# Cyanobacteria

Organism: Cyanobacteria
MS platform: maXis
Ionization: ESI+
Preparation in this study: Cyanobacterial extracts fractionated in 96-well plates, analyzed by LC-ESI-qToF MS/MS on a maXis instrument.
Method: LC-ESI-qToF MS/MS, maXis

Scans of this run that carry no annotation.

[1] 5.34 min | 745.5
dominant | 745.5
trace | 103.1,217.1,226.9,231.0,257.2,301.2,331.2,353.9,361.2,374.9,379.2,496.9,532.8,591.4,592.4,594.4,609.2,613.9,617.4,636.2,647.2,648.2,671.7,743.4,743.5,743.5,743.8

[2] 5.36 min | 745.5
dominant | 745.5
minor | 361.2,591.4
trace | 226.9,333.2,399.2,407.2,415.3,501.8,524.3,540.9,566.3,587.8,592.4,593.4,600.2,612.7,617.9,633.8,636.2,636.4,646.3,649.4,650.0,660.7,733.5,743.4,745.1

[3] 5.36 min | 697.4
dominant | 697.4
major | 584.3
minor | 585.3
trace | 134.0,220.1,220.9,274.1,275.1,288.9,319.1,351.2,359.2,387.2,407.0,417.2,444.8,485.3,487.3,522.3,561.9,584.3,597.4,598.7,606.2,637.4,641.1,657.4,697.3

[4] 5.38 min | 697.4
dominant | 697.4
minor | 584.3
trace | 227.0,262.3,302.2,330.9,359.2,375.9,405.5,469.6,488.3,489.9,561.9,574.8,575.0,576.7,582.3,584.2,584.7,585.3,587.1,588.2,597.8,615.8,632.8,634.9,655.0,694.9

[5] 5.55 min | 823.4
dominant | 821.4,823.4
minor | 361.2
trace | 370.1,591.4,592.4,647.4

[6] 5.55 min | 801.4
dominant | 470.3
minor | 311.2,471.3,799.4
trace | 146.1,198.1,199.1,214.1,228.2,230.2,302.1,330.1,332.1,394.4,424.3,438.3,443.1,444.2,446.2,490.3,544.2,600.4,621.9,641.1,654.3,743.0,755.3,801.4

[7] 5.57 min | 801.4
dominant | 470.3
minor | 283.2,311.2,445.1,471.3,799.4,801.4
trace | 180.1,194.1,199.1,214.1,215.2,302.1,304.1,333.1,357.2,365.7,426.3,443.2,444.1,446.2,472.3,475.4,526.3,575.9,642.3,675.8,726.4

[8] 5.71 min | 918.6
dominant | 916.6
major | 612.4,678.0,791.0,918.6
minor | 301.2,390.2,549.2,560.3,582.2,614.4,614.5,636.7,651.2,698.8,728.8,764.4,773.9,785.7,790.0,814.2,833.6,838.6,840.0,848.0,915.6

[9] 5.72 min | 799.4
dominant | 470.3
minor | 311.2,443.2,446.2,471.3
trace | 108.0,159.0,166.1,172.0,184.1,212.1,214.1,283.2,290.3,325.2,351.4,370.2,424.3,430.1,444.2,445.1,445.2,640.3,694.7,720.3,732.9,748.6,749.9

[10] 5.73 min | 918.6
dominant | 916.6
major | 100.1,612.4,918.6
minor | 331.2,454.0,461.8,470.3,477.1,478.8,596.4,668.8,678.0,682.7,690.4,723.7,738.4,783.9,785.5,785.6,789.9,790.0,803.5,843.5,873.5

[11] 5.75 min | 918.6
dominant | 916.6,918.6
minor | 100.1,171.1,315.2,381.9,453.1,461.8,520.3,567.0,575.4,612.5,614.4,718.2,755.6,757.5,760.5,775.4,786.7,790.0,791.0,797.6,805.5,821.7,876.8,913.7
trace | 612.4

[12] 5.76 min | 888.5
dominant | 888.5
major | 842.5,843.5
minor | 844.5
trace | 100.1,146.1,487.3,489.3,560.3,562.3,644.8,661.4,662.4,683.4,717.4,741.5,742.5,746.4,755.4,756.4,757.4,758.4,767.2,785.5,803.5,804.5,810.6,825.2

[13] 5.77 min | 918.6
dominant | 916.6
major | 670.3,790.0,811.8,834.8,876.6,918.6
minor | 193.1,268.9,269.1,456.3,466.9,593.2,612.4,613.4,614.4,651.0,657.2,658.0,770.0,770.5,777.7,791.0,802.5,849.0,898.8,900.5,916.5

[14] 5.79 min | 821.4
dominant | 821.4
minor | 361.2,591.4,592.4
trace | 123.0,180.1,361.2,362.2,370.1,379.2,492.3,569.3,575.3,648.4,651.7,658.3,673.2,697.4,710.7,717.7,717.9,733.9,760.6,765.9,781.5,807.1,819.5,821.6

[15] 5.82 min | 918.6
dominant | 227.0,612.4,916.6,918.6
major | 381.2,422.2,438.3,472.2,506.3,506.8,557.3,557.8,561.6,687.7,689.7,736.4,777.2,790.0,790.1,871.7,918.7

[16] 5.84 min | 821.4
dominant | 821.4
minor | 361.2,591.4,592.4,821.5
trace | 180.1,249.1,362.2,370.1,372.1,379.2,408.2,461.3,491.2,510.3,515.1,560.4,575.3,605.4,674.4,677.9,720.8,724.3,737.9,742.6,775.8,787.5,788.5

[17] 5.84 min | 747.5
dominant | 747.5
minor | 227.0,363.2,591.4,631.2
trace | 292.9,296.2,351.1,361.2,361.7,362.2,362.8,367.3,379.2,409.3,477.2,508.8,528.9,537.3,539.4,592.4,622.7,654.0,683.7,745.2,745.5

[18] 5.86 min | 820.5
dominant | 249.7,820.5
major | 361.2,575.3,657.4,730.4
minor | 241.1,356.1,362.2,379.2,401.3,432.3,447.3,468.1,473.3,490.2,504.3,533.3,591.4,593.4,618.0,631.4,710.3,715.2,731.0,773.4,787.5,788.4

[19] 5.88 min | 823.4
dominant | 821.4,823.4
minor | 361.2,434.2,575.3,577.4,592.4,820.5,821.5
trace | 251.0,293.2,303.2,338.9,414.9,487.3,492.3,623.1,674.7,676.8,686.2,692.3,711.8,730.5,731.4,784.6,807.2,817.9,823.3

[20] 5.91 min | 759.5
dominant | 759.5
minor | 375.2
trace | 154.1,253.1,294.2,295.2,302.2,333.2,376.2,376.3,393.2,415.2,421.2,476.2,512.5,551.2,605.4,605.6,630.3,635.4,648.2,649.2,650.2,661.4,662.4,667.7,690.1,757.5

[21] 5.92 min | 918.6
dominant | 918.6
major | 566.0,684.7,790.0,916.5,919.0
minor | 338.2,447.8,473.9,554.2,560.3,566.9,575.0,724.0,766.3,865.8,876.5,916.7

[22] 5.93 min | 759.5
dominant | 759.5
minor | 375.2,605.4
trace | 133.7,140.1,155.1,174.1,234.1,294.2,295.2,338.0,347.2,376.2,415.3,503.3,506.3,605.3,619.4,648.2,650.2,651.2,659.3,660.7,714.4,757.4,757.5,757.5,757.9

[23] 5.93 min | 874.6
dominant | 874.6
major | 789.5,790.5
minor | 330.9,661.4,690.4,745.5,771.5,772.5,791.5,792.5,872.5
trace | 137.1,324.2,348.2,398.9,417.2,463.3,613.8,661.5,671.4,743.5,746.4,753.5,770.2,811.6,858.0,870.5

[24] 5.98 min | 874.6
dominant | 874.6
major | 789.5
minor | 790.5,872.5
trace | 100.1,203.1,449.8,495.3,545.2,562.4,586.7,600.0,601.4,619.4,661.4,690.4,691.4,699.8,712.7,719.6,732.8,780.2,788.4,791.5,804.9,806.7,869.7,872.7

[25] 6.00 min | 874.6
dominant | 874.6
major | 789.5
minor | 790.5,791.5
trace | 279.2,338.2,346.2,492.3,652.7,655.5,661.4,672.4,674.2,692.4,699.6,743.5,747.7,754.8,756.7,787.7,790.8,807.4,830.8,856.6,870.6,871.5,872.1,872.5

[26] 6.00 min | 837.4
dominant | 835.4,837.4
minor | 375.2,561.4
trace | 51.9,100.1,108.0,222.2,301.2,335.2,347.2,361.2,372.1,376.2,394.2,396.2,401.3,605.4,605.8,606.4,606.5,661.4,666.7,702.9,711.2,731.2,787.7,802.0

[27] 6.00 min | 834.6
dominant | 370.1,375.2,561.4,605.4
major | 373.1,393.2,562.4,598.8,606.4,694.3
minor | 175.1,353.3,376.2,401.3,457.2,484.2,512.5,520.8,586.1,681.9,705.3,718.2,719.2,729.4,740.7,773.6,808.4,820.6

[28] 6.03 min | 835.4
dominant | 835.4
minor | 375.2,605.4
trace | 139.1,227.0,301.1,301.2,347.2,372.1,376.2,381.1,393.2,453.3,485.1,506.3,561.4,563.4,606.4,607.4,618.7,625.5,661.4,665.2,670.2,717.7,754.7,794.8,835.6

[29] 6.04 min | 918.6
dominant | 678.0,916.6,918.6
major | 154.1,288.9,433.9,567.0,600.7,613.4,622.7,661.4,667.7,707.1,710.8,749.6,790.0,802.7,815.7,832.7,842.4,845.8,878.3,916.7

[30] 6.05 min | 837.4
dominant | 835.4,837.4
minor | 375.2
trace | 605.4,606.4

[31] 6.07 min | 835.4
dominant | 835.4
minor | 375.2,605.4
trace | 220.9,234.1,353.2,367.9,370.1,372.1,376.2,393.2,430.9,467.2,561.4,605.5,606.4,607.4,661.4,662.4,682.3,694.3,754.6,771.7,830.5,835.0,835.2,835.2,835.5

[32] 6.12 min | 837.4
dominant | 835.4,837.4
minor | 375.2
trace | 376.2,605.4

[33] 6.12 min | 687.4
dominant | 687.4
major | 574.3
minor | 155.2,575.3,685.4
trace | 128.9,145.0,184.1,194.1,234.1,240.1,301.1,326.2,326.2,345.2,362.3,365.2,435.3,456.3,478.3,529.8,548.1,587.4,665.4,682.4,684.4,687.3,687.3

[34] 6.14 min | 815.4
dominant | 484.3
minor | 325.2,443.2,485.3,815.4
trace | 184.1,194.1,228.2,297.2,438.3,445.2,813.4

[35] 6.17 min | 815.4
dominant | 484.3
major | 485.3
minor | 325.2,443.2,445.2
trace | 194.1,228.2,297.2,486.3,813.4,815.4

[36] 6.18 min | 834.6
dominant | 375.2,605.4
major | 506.3,606.4,661.4
minor | 427.2,486.2,507.3,561.4,587.5,591.9,702.7,733.1,753.2,759.2,761.2,762.3,774.1,780.8,784.0,824.9,832.2,832.9,833.0

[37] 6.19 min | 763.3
dominant | 763.3
major | 761.3
minor | 662.2,664.2,665.3,760.5
trace | 135.0,153.0,226.9,238.1,291.2,317.2,319.2,365.1,388.9,406.2,463.3,539.8,575.3,648.2,649.3,655.3,686.7,692.7,694.7,717.9,759.5,760.7

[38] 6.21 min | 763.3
dominant | 761.3,763.3
minor | 662.2,664.2
trace | 138.1,337.2,353.2,427.9,467.1,538.8,544.3,564.8,565.2,620.7,621.7,648.2,665.2,707.2,709.3,724.0,733.2,757.1,759.5,760.5,761.4,761.5,761.5,763.2

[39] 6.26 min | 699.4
dominant | 699.4
minor | 586.3,587.3
trace | 220.1,227.0,264.1,320.2,347.2,349.2,419.9,424.9,430.9,460.2,489.3,490.3,521.7,544.7,556.3,558.3,564.3,583.8,585.3,588.4,588.7,606.3,647.7,654.7,697.4

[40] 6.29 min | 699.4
dominant | 699.4
minor | 586.3,587.3
trace | 59.0,159.0,220.1,226.9,235.1,276.2,287.2,307.2,385.1,389.2,424.9,430.9,453.5,460.2,540.4,547.9,560.9,586.2,588.3,588.4,599.4,602.7,608.7,679.3,699.3

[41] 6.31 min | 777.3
dominant | 775.3,777.3
major | 662.2,664.2
minor | 663.2,665.2,666.2
trace | 187.0,206.1,208.3,227.0,308.0,333.2,354.0,365.1,449.1,455.0,458.2,476.2,476.8,553.8,565.2,567.2,669.2,729.7,774.6,774.9,777.5

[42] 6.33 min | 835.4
dominant | 835.4
minor | 375.2,605.4
trace | 154.1,166.1,226.9,238.1,279.2,303.1,353.2,370.0,372.1,373.1,376.2,376.9,377.2,606.4,618.0,661.4,678.1,695.7,700.3,760.9,762.0,770.3,771.5,771.8,792.0

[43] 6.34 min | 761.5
dominant | 761.5
minor | 296.2,375.2,401.2,606.4,761.3
trace | 184.1,235.1,240.9,294.9,319.2,329.2,333.6,352.9,361.2,376.2,419.2,486.9,511.9,580.7,605.4,612.8,650.3,662.2,678.8,688.8,719.2,759.5

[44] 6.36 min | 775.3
dominant | 775.3
minor | 662.2,664.2
trace | 220.1,333.2,352.1,354.0,476.2,565.2,663.2,665.2,666.2,675.3

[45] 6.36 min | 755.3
dominant | 755.3
major | 753.3
minor | 180.1,198.1,214.1,283.2,286.1,293.2,311.2,424.3,442.3,725.4
trace | 170.1,172.1,194.1,214.0,233.0,283.0,287.1,302.1,310.9,330.1,377.3,443.3,444.2,458.3,471.9,506.1

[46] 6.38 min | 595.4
dominant | 595.4
trace | 155.1,171.1,172.1,180.4,226.9,229.1,243.1,262.1,303.1,331.2,331.9,347.2,453.9,465.2,472.2,509.3,521.8,534.8,550.8,595.5

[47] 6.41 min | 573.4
dominant | 573.4
minor | 541.4
trace | 130.0,175.1,210.1,214.9,221.1,221.9,288.9,315.2,326.9,341.9,357.2,359.2,375.2,379.8,417.2,432.3,459.2,462.8,531.8,540.3,542.4,546.0,571.4,573.2,573.8

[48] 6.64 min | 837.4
dominant | 757.5,837.4
major | 493.2,647.4,758.5,835.4
minor | 201.8,234.1,252.1,264.2,268.7,298.9,365.2,369.0,395.2,447.3,494.2,495.2,501.1,590.8,652.3,654.0,658.4,692.8,732.4,765.8,770.1,835.5

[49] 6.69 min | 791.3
dominant | 791.3
major | 789.3
minor | 676.3,677.3,678.3,679.3
trace | 227.0,234.1,235.1,263.1,301.2,321.1,347.2,564.7,617.3,679.4,680.3,681.1,709.2,726.4,737.3,786.7,791.0,791.4

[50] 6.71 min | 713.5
dominant | 713.4
major | 600.4
minor | 601.4
trace | 154.1,177.1,234.1,243.9,276.2,277.2,288.9,369.2,371.2,371.2,383.2,434.2,490.2,501.3,553.6,591.3,602.4,646.6,668.3,676.3,683.4,711.3,713.3,713.4,713.7

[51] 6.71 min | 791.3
dominant | 791.3
major | 678.3,789.3
minor | 676.3,677.3
trace | 234.1,252.1,253.0,291.1,365.2,438.9,449.1,490.3,511.2,548.3,579.2,579.2,581.2,582.2,598.9,605.8,679.3,681.3,708.8,716.3,719.0,720.2,791.5
